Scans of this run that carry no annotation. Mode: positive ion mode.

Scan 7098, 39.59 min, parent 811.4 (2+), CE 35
mz:
736.8, 680.6, 737.5, 1165.6, 788.5, 722.9, 666.3, 679.9, 793.6, 1164.4, 1222.6, 1066.5, 1166.5, 995.5, 1221.8, 727.8, 667.0, 728.4, 1065.4, 723.8, 802.1, 308.2, 671.9, 780.2, 1223.6
I(rel):
100, 52, 27, 17, 16, 14, 14, 14, 11, 8, 7, 5, 5, 4, 4, 3, 3, 3, 3, 3, 3, 3, 2, 2, 2

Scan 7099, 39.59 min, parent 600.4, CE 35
mz:
221.2, 222.2, 582.3, 508.2, 392.3, 428.3, 391.5, 581.5, 203.2, 299.3, 300.2, 507.0, 427.4, 420.4, 419.3, 247.3, 564.3, 526.0, 207.1, 442.4, 544.5, 365.3, 400.4, 390.7, 291.5, 211.3, 212.3, 183.2, 347.3, 235.2, 301.3, 366.2, 453.6, 288.2, 181.2, 389.2
I(rel):
100, 54, 44, 39, 29, 27, 25, 18, 17, 16, 13, 12, 12, 11, 10, 9, 9, 9, 8, 8, 8, 7, 7, 7, 6, 6, 5, 5, 5, 5, 4, 4, 4, 4, 4, 4

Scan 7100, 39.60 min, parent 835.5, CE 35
mz:
802.8, 696.3, 753.4, 803.8, 795.0, 548.0, 542.9, 786.0, 793.7, 698.9, 455.5, 739.1, 682.1, 816.9, 743.9, 790.4, 456.3, 472.7, 579.3, 626.2, 656.8, 752.1, 798.8, 617.1, 780.5, 812.9, 697.0, 690.2, 821.3, 479.3, 507.4, 478.7, 566.3, 688.9, 772.3, 738.2
I(rel):
100, 81, 57, 23, 19, 16, 14, 14, 13, 12, 12, 12, 11, 11, 10, 10, 10, 10, 10, 8, 8, 6, 6, 6, 6, 6, 6, 5, 5, 4, 4, 4, 4, 3, 3, 3

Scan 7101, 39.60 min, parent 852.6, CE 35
mz:
793.4, 826.6, 641.3, 763.1, 778.5, 419.2, 601.0, 806.4, 477.1, 834.6, 723.3, 786.2, 427.2, 750.5, 657.2
I(rel):
100, 87, 83, 75, 75, 46, 43, 41, 35, 30, 23, 17, 11, 11, 9

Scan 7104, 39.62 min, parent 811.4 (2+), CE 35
mz:
736.9, 680.2, 1165.5, 666.3, 788.3, 680.9, 722.7, 793.6, 1066.5, 1164.6, 1222.6, 723.5, 1065.4, 1166.5, 1221.6, 737.9, 995.5, 789.0, 728.4, 667.0, 1067.5
I(rel):
100, 45, 16, 12, 12, 11, 9, 8, 7, 7, 6, 4, 4, 4, 4, 3, 3, 3, 3, 2, 2

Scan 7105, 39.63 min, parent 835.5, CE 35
mz:
802.9, 752.9, 794.4, 696.3, 682.5, 804.0, 817.7, 774.1, 813.4, 697.0, 795.2, 548.7, 604.5, 800.3, 553.8, 776.7, 788.4, 731.5, 578.3, 683.4, 426.2, 479.3, 822.2, 752.0, 644.3, 722.7, 574.9, 809.5, 738.9, 820.5, 801.5, 810.6, 473.2, 505.1, 792.1, 415.4
I(rel):
100, 45, 42, 34, 23, 23, 18, 13, 13, 9, 8, 8, 8, 7, 7, 6, 6, 6, 5, 5, 5, 4, 4, 4, 4, 4, 4, 4, 4, 3, 3, 3, 3, 3, 3, 3

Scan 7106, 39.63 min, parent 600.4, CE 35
mz:
221.1, 582.3, 222.3, 508.4, 392.3, 391.3, 428.4, 203.2, 427.3, 420.4, 209.1, 248.2, 507.3, 247.2, 419.2, 564.4, 365.4, 300.3, 207.4, 581.5, 299.2, 374.2, 506.4, 401.4, 402.3, 212.2, 210.3, 253.3, 236.3, 544.4, 327.3, 348.4, 282.2, 526.6, 563.5, 384.5
I(rel):
100, 68, 44, 40, 34, 26, 19, 17, 15, 13, 12, 12, 12, 11, 11, 11, 11, 10, 10, 10, 9, 8, 8, 7, 7, 7, 7, 7, 7, 7, 6, 6, 6, 6, 6, 5

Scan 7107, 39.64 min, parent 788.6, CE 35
mz:
770.1, 608.3, 740.6, 764.9, 737.6, 507.4, 503.3, 709.5, 603.5, 525.3, 522.3, 604.7, 720.6, 669.6, 756.3, 565.4, 438.3, 626.5, 729.6, 435.3, 757.3, 523.8, 428.3, 713.4, 524.6, 478.1, 376.4, 508.6, 451.2, 363.3, 638.1
I(rel):
100, 61, 49, 41, 35, 31, 30, 29, 28, 26, 23, 23, 22, 20, 18, 17, 16, 16, 16, 15, 12, 12, 11, 11, 10, 9, 7, 7, 5, 5, 4

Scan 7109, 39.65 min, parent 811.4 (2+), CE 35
mz:
736.8, 680.2, 737.5, 788.5, 1165.5, 666.3, 722.8, 793.5, 1164.5, 680.8, 1066.5, 1166.6, 723.4, 1222.6, 1065.5, 1221.8, 667.0, 1223.6, 728.3, 681.5, 727.7, 780.7, 789.6, 308.2, 794.3, 995.4, 439.2, 609.3
I(rel):
100, 49, 25, 21, 18, 15, 11, 10, 9, 8, 8, 7, 7, 6, 6, 5, 4, 4, 4, 3, 3, 3, 3, 2, 2, 2, 2, 2

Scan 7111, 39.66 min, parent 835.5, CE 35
mz:
803.1, 794.4, 696.2, 752.7, 817.7, 548.4, 526.2, 687.6, 739.0, 753.7, 812.0, 455.4, 457.6, 813.7, 747.2, 390.9, 804.7, 826.7, 579.3, 730.3, 795.2, 262.0, 368.4, 472.3, 317.3, 538.2, 513.9, 799.5, 780.7, 295.5, 659.1, 789.0, 761.3, 779.9, 373.0, 456.1
I(rel):
100, 59, 32, 29, 28, 16, 9, 9, 8, 8, 7, 7, 6, 6, 6, 6, 6, 5, 5, 5, 5, 5, 4, 4, 3, 3, 3, 3, 3, 3, 3, 3, 3, 3, 2, 2

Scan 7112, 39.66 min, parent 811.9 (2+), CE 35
mz:
737.5, 736.8, 680.9, 680.2, 666.6, 789.0, 794.1, 1166.6, 723.5, 1165.6, 1223.5, 1067.4, 1164.6, 728.1, 1066.5, 722.8, 802.5, 1222.5, 738.4, 729.0, 1065.6, 788.4, 995.4, 1224.6, 308.3, 682.1, 1167.6, 994.3, 665.7, 996.4, 795.0, 672.0
I(rel):
100, 55, 45, 23, 20, 19, 15, 15, 12, 11, 8, 7, 6, 6, 5, 4, 4, 4, 4, 3, 3, 3, 3, 3, 3, 3, 3, 2, 2, 2, 2, 2

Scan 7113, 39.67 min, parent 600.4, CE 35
mz:
221.1, 582.4, 222.2, 508.4, 392.2, 427.5, 428.4, 420.3, 391.2, 419.5, 564.4, 478.9, 507.4, 373.3, 544.2, 247.3, 366.2, 299.2, 204.2, 414.3, 300.2, 248.2, 365.2, 181.0, 292.5, 209.2, 526.5, 348.2, 346.2, 401.5, 207.4, 212.1, 442.4, 301.2, 328.3, 203.2
I(rel):
100, 83, 52, 40, 34, 28, 25, 18, 16, 13, 13, 12, 11, 11, 10, 10, 9, 9, 9, 8, 8, 8, 8, 7, 7, 7, 7, 7, 7, 7, 6, 6, 6, 6, 6, 6

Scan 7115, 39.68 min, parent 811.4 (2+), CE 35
mz:
736.8, 680.3, 737.5, 788.4, 1165.5, 722.9, 793.6, 666.1, 1222.5, 1164.7, 666.9, 1066.3, 995.4, 727.8, 1166.5, 728.6, 1221.5, 1065.3, 681.5, 802.2, 1223.6, 994.3, 308.3, 682.7, 671.6, 456.1, 724.0
I(rel):
100, 69, 29, 21, 17, 16, 13, 13, 9, 8, 7, 6, 5, 5, 5, 5, 5, 4, 4, 4, 3, 3, 3, 3, 3, 2, 2

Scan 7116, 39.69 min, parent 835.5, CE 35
mz:
803.1, 696.4, 794.3, 752.8, 753.4, 739.0, 682.7, 681.9, 817.1, 548.5, 790.0, 818.2, 825.5, 437.4, 697.3, 803.8, 795.0, 698.4, 472.4, 573.2, 416.4, 785.5, 602.6, 551.3, 654.2, 575.4, 721.4, 722.6, 781.4, 533.2, 398.0, 571.3, 469.6, 733.4, 809.9, 391.1
I(rel):
100, 78, 49, 41, 27, 23, 17, 16, 14, 10, 9, 8, 7, 7, 6, 6, 5, 5, 5, 4, 3, 3, 3, 3, 3, 3, 3, 3, 2, 2, 2, 2, 2, 2, 2, 2

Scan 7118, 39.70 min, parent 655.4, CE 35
mz:
637.0, 609.3, 526.8, 646.7, 406.9, 375.4, 212.3, 540.3, 443.3, 398.9, 346.9, 553.6, 558.5, 523.1, 399.6, 323.4, 491.8, 582.4, 301.3, 527.8, 531.5, 389.0, 613.5, 313.6, 496.3, 538.2, 485.4, 428.4, 442.2, 574.4, 638.7, 454.8
I(rel):
100, 35, 32, 30, 24, 22, 22, 20, 17, 16, 13, 13, 13, 13, 12, 12, 11, 11, 10, 9, 9, 8, 7, 7, 7, 6, 6, 5, 5, 4, 4, 2

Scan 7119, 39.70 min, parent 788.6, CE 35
mz:
726.2, 608.2, 693.6, 506.4, 769.9, 401.3, 626.2, 606.8, 597.4, 588.8, 596.1, 505.5, 770.5, 727.1, 510.3, 604.7, 737.9, 504.3, 525.3, 752.3, 523.1, 555.1, 708.0, 603.5, 536.7, 507.4, 522.0, 475.3, 547.9, 503.3
I(rel):
100, 93, 85, 66, 52, 51, 49, 44, 43, 42, 42, 40, 40, 37, 37, 36, 33, 33, 32, 18, 15, 15, 13, 13, 11, 9, 9, 9, 8, 8

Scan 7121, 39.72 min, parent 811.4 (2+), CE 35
mz:
736.9, 680.5, 679.9, 788.5, 1165.5, 723.0, 666.2, 1164.7, 793.7, 1222.5, 1066.5, 1166.5, 727.9, 738.0, 1065.5, 681.4, 1221.5, 994.3, 995.5, 802.1, 666.9
I(rel):
100, 37, 19, 15, 14, 11, 10, 9, 8, 7, 6, 5, 5, 4, 4, 4, 3, 3, 3, 3, 2

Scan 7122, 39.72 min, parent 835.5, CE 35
mz:
802.9, 794.3, 548.3, 753.0, 696.3, 739.2, 785.9, 682.3, 465.3, 772.1, 793.7, 753.9, 826.4, 816.2, 706.6, 744.4, 698.8, 818.2, 780.5, 373.2, 825.8, 809.1, 520.9, 697.3, 618.1, 799.5, 379.0, 819.0, 683.0, 698.2, 812.9, 526.1, 626.3, 795.0, 456.1, 405.1
I(rel):
100, 71, 39, 33, 28, 27, 16, 15, 11, 10, 10, 10, 9, 9, 9, 8, 8, 7, 6, 6, 6, 6, 6, 5, 5, 5, 5, 5, 4, 4, 4, 4, 4, 4, 3, 3

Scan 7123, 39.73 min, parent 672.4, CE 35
mz:
615.9, 618.7, 507.0, 654.5, 641.3, 484.3, 636.3, 459.2, 571.1, 291.2, 532.0, 350.1, 506.4, 543.2, 530.3, 460.5, 626.3, 389.0, 655.3, 564.1, 574.1, 584.5, 592.1, 278.9, 582.8, 492.3, 335.3, 461.3, 645.3, 653.9, 509.4
I(rel):
100, 70, 54, 50, 41, 41, 39, 33, 30, 29, 29, 28, 28, 27, 26, 25, 22, 22, 21, 20, 18, 18, 16, 15, 15, 12, 11, 10, 9, 6, 6

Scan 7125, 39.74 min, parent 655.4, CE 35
mz:
443.2, 611.1, 646.0, 449.4, 636.9, 519.8, 647.3, 619.6, 445.3, 623.2, 637.6, 523.1, 478.3, 401.1, 242.0, 297.5, 538.4, 548.3, 451.3, 462.4, 411.2, 624.7, 195.3, 483.9, 631.0, 377.3, 616.9
I(rel):
100, 95, 78, 72, 70, 64, 61, 61, 55, 55, 54, 49, 49, 42, 36, 34, 32, 29, 27, 27, 23, 22, 22, 21, 18, 12, 6

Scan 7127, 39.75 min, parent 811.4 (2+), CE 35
mz:
737.0, 680.2, 788.4, 1165.5, 680.9, 666.3, 736.4, 1164.6, 722.7, 793.6, 1066.5, 1222.6, 728.0, 723.5, 1166.6, 789.1, 738.1, 1221.7, 801.9, 1065.5, 1067.5, 308.2, 1223.7, 995.4
I(rel):
100, 42, 17, 15, 13, 10, 10, 9, 8, 8, 7, 6, 5, 5, 4, 4, 3, 3, 3, 2, 2, 2, 2, 2

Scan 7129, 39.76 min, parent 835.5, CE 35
mz:
752.7, 803.0, 696.4, 794.3, 548.7, 817.6, 547.8, 753.6, 813.0, 809.9, 682.5, 627.4, 730.1, 500.1, 739.3, 804.1, 825.8, 781.2, 680.2, 631.0, 826.4, 521.4, 795.0, 743.9, 585.3, 454.9, 706.9, 731.8, 456.2, 473.6, 437.8, 788.8, 265.5, 574.6, 553.1, 345.1
I(rel):
100, 97, 52, 45, 21, 18, 17, 14, 12, 12, 11, 10, 8, 8, 8, 7, 7, 6, 6, 5, 5, 5, 5, 4, 4, 4, 4, 4, 4, 3, 3, 3, 3, 3, 3, 3

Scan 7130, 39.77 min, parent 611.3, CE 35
mz:
450.1, 399.2, 449.2, 398.2, 579.2, 397.2, 448.2, 195.2, 196.2, 437.2, 370.2, 367.2, 438.1, 366.2, 369.2, 236.1, 237.1, 365.2, 593.2, 436.3, 578.2, 594.1, 368.2, 197.2, 175.2, 434.1, 414.7, 567.3, 582.1, 225.3, 337.3, 174.2, 336.2, 381.3, 405.1
I(rel):
100, 88, 72, 70, 39, 38, 21, 14, 13, 12, 11, 11, 10, 10, 8, 7, 6, 6, 6, 6, 5, 4, 4, 3, 3, 3, 3, 3, 2, 2, 2, 2, 2, 2, 2

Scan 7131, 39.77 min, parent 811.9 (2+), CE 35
mz:
737.4, 680.9, 736.7, 680.2, 788.9, 723.5, 1166.6, 1165.5, 667.0, 666.2, 1223.6, 728.2, 794.4, 1066.5, 793.8, 1067.5, 1164.5, 722.6, 1222.6, 728.9, 995.5, 1167.5, 994.4, 996.4, 1065.5, 308.1, 1221.6, 738.5, 682.0
I(rel):
100, 46, 30, 26, 23, 16, 13, 13, 11, 8, 8, 7, 7, 6, 6, 6, 5, 5, 4, 4, 3, 3, 3, 3, 3, 2, 2, 2, 2

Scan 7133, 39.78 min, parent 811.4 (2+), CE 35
mz:
737.2, 680.6, 788.5, 736.5, 679.9, 666.2, 723.1, 1165.5, 1164.7, 1066.6, 793.9, 1222.4, 728.2, 1065.5, 1166.6, 793.3, 1221.4, 1223.4, 667.0, 995.4, 308.3, 722.4, 714.6, 1067.5, 729.0
I(rel):
100, 50, 26, 25, 21, 16, 16, 13, 10, 8, 8, 7, 7, 6, 6, 5, 4, 4, 4, 3, 3, 3, 2, 2, 2

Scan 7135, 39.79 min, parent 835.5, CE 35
mz:
794.5, 802.8, 803.6, 752.7, 817.3, 744.7, 659.2, 696.4, 665.5, 682.6, 808.8, 473.6, 739.1, 559.2, 643.5, 691.1, 654.5, 697.1, 812.4, 760.9, 807.9, 549.8, 415.2, 703.9, 775.2, 777.5, 410.0, 571.2, 689.9, 548.7, 753.5, 783.3, 457.3, 439.2, 584.3, 779.9
I(rel):
100, 100, 62, 59, 27, 20, 16, 15, 15, 15, 15, 13, 12, 11, 11, 10, 10, 9, 9, 9, 9, 8, 7, 6, 6, 6, 6, 6, 5, 5, 5, 5, 5, 4, 4, 4

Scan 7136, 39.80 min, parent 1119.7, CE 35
mz:
1091.8, 990.4, 485.6, 745.3, 757.3, 552.1, 435.9
I(rel):
100, 85, 78, 66, 65, 47, 43

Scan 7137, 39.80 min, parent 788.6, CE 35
mz:
548.3, 770.6, 680.8, 608.1, 266.8, 759.3, 503.6, 539.7, 738.7, 508.6, 464.1, 526.5, 470.3, 393.1, 504.5, 771.2, 447.4, 745.2, 718.1, 507.4, 603.5, 752.4, 726.1, 618.9, 687.8, 619.8, 461.4, 505.3, 652.4, 441.4, 577.9, 506.2, 455.4, 523.2, 383.0, 524.8
I(rel):
100, 99, 90, 59, 53, 51, 50, 50, 45, 42, 34, 32, 32, 31, 31, 31, 29, 28, 25, 21, 20, 20, 19, 18, 18, 16, 15, 15, 14, 13, 12, 12, 12, 11, 11, 11

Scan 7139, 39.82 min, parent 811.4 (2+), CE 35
mz:
736.7, 680.2, 737.5, 788.5, 1165.5, 666.5, 681.0, 793.6, 722.8, 1164.5, 1222.6, 1066.4, 728.5, 723.4, 1166.5, 1065.4, 665.7, 995.3, 1221.5, 727.7, 456.3, 1223.7, 1067.4, 794.5
I(rel):
100, 56, 27, 26, 18, 16, 14, 12, 12, 10, 8, 7, 5, 5, 5, 5, 5, 3, 3, 3, 3, 2, 2, 2

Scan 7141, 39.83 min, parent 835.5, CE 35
mz:
752.7, 802.9, 696.4, 794.4, 744.7, 682.5, 795.1, 817.8, 714.6, 548.4, 803.8, 753.4, 579.5, 408.7, 472.3, 809.7, 553.7, 601.6, 780.5, 697.2, 693.8, 641.7, 645.1, 812.5, 825.9, 591.6, 427.2, 687.2, 509.3, 351.2, 491.7, 673.5, 814.9, 772.4, 415.2, 391.5
I(rel):
100, 81, 81, 59, 52, 32, 27, 20, 19, 19, 19, 19, 17, 15, 15, 13, 12, 12, 11, 11, 11, 11, 11, 10, 9, 9, 9, 8, 8, 8, 8, 8, 7, 7, 7, 7

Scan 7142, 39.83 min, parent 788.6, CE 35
mz:
770.4, 608.3, 680.2, 736.9, 737.9, 603.6, 671.4, 647.3, 668.2, 676.3, 659.6, 596.2, 577.8, 525.2, 703.4, 523.6, 526.2, 533.8, 766.1, 636.9, 508.7, 699.5, 535.1, 732.6, 475.5, 384.4, 544.7, 502.4, 586.1, 447.6, 391.9, 507.5, 503.1, 567.2, 742.4, 452.0
I(rel):
100, 56, 51, 46, 44, 43, 31, 26, 26, 23, 22, 22, 20, 20, 17, 16, 16, 15, 13, 13, 12, 12, 10, 10, 9, 8, 8, 8, 8, 8, 6, 6, 6, 6, 6, 4

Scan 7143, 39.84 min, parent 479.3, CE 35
mz:
461.2, 338.4, 337.4, 264.3, 418.2, 456.2
I(rel):
100, 83, 15, 4, 4, 2

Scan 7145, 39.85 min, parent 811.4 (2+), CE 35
mz:
736.7, 680.3, 737.4, 788.5, 1165.5, 666.2, 723.1, 1164.4, 1066.4, 1222.4, 794.0, 666.9, 793.3, 1166.6, 722.4, 1065.5, 1221.4, 1223.6, 995.5, 671.7, 681.4, 994.3, 727.8, 789.4, 308.2, 439.3, 728.5
I(rel):
100, 73, 40, 28, 24, 18, 15, 10, 9, 9, 9, 8, 7, 6, 5, 4, 4, 3, 3, 3, 3, 3, 2, 2, 2, 2, 2

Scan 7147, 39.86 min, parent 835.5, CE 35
mz:
803.0, 752.7, 794.3, 696.4, 795.1, 548.2, 817.6, 802.2, 753.3, 683.4, 738.8, 672.9, 690.7, 804.1, 598.5, 812.4, 479.4, 704.3, 774.7, 491.2, 596.3, 736.5, 643.3, 549.2, 535.4, 681.8, 609.5, 744.2, 680.5, 722.3, 692.3, 542.1, 328.4, 601.3, 585.8, 694.2
I(rel):
100, 96, 80, 76, 40, 35, 31, 24, 21, 19, 18, 14, 13, 12, 11, 11, 10, 10, 9, 9, 9, 8, 8, 8, 8, 8, 8, 7, 7, 7, 6, 6, 5, 5, 5, 5

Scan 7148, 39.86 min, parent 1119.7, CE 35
mz:
683.6, 1060.5, 1042.1, 1073.3, 502.6, 606.6, 1008.4, 516.9, 1101.5
I(rel):
100, 64, 59, 58, 47, 41, 24, 23, 18

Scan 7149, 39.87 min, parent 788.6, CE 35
mz:
736.9, 770.1, 583.6, 680.5, 766.5, 660.0, 608.2, 504.3, 676.4, 526.6, 765.8, 524.5, 595.9, 446.0, 667.3, 523.6, 534.2, 507.4, 589.3, 577.6, 506.5, 604.3, 772.9, 549.9, 492.2, 579.7, 743.2, 368.5, 701.2, 503.3, 408.5, 665.3, 569.2, 603.7, 771.8, 567.1
I(rel):
100, 81, 58, 54, 52, 49, 47, 42, 36, 32, 30, 23, 22, 22, 20, 19, 19, 19, 18, 17, 17, 17, 16, 16, 14, 14, 10, 10, 10, 9, 8, 8, 8, 8, 7, 7

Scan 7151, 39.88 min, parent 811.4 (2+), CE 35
mz:
736.8, 680.4, 737.5, 788.4, 723.0, 1165.6, 666.2, 793.6, 1222.5, 679.8, 1164.6, 728.1, 666.8, 1166.6, 1066.5, 1065.3, 1223.6, 995.4, 794.5, 994.4, 681.4, 780.3, 1221.6, 308.1, 1137.4
I(rel):
100, 51, 37, 20, 17, 16, 12, 11, 9, 9, 8, 7, 7, 7, 6, 5, 5, 4, 4, 4, 3, 3, 3, 2, 2

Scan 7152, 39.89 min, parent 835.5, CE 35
mz:
752.8, 696.3, 802.8, 547.9, 803.5, 794.5, 682.3, 817.5, 472.3, 825.7, 759.4, 641.1, 572.5, 528.9, 460.9, 548.6, 805.9, 807.5, 738.9, 812.5, 643.0, 674.4, 626.0, 636.2, 579.5, 761.9, 319.1, 637.2, 549.4, 818.1, 308.3, 673.4, 795.6, 478.3, 745.1, 453.4
I(rel):
100, 87, 69, 37, 36, 31, 30, 15, 14, 14, 10, 10, 9, 9, 9, 9, 9, 8, 8, 8, 7, 7, 6, 6, 6, 6, 5, 5, 5, 5, 4, 4, 4, 4, 4, 4

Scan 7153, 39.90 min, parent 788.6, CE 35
mz:
737.2, 658.2, 503.5, 608.4, 734.9, 506.2, 523.4, 409.4, 626.3, 771.4, 513.3, 647.0, 337.4, 687.3, 554.0, 752.2, 751.2, 485.5, 605.7, 291.2, 770.4
I(rel):
100, 38, 27, 27, 20, 19, 19, 18, 17, 17, 14, 13, 10, 7, 6, 6, 5, 4, 4, 3, 2

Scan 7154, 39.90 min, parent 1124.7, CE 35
mz:
1066.6, 1106.6, 1065.8, 995.6, 1038.5, 1096.7, 864.5
I(rel):
100, 29, 15, 8, 4, 4, 2

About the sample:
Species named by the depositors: Spinacia oleracea
Instrument: LTQ-FT (Thermo Fisher Scientific)
Run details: tissue: leaf; cultivar: Nihon; organism: Spinacia oleracea
Project: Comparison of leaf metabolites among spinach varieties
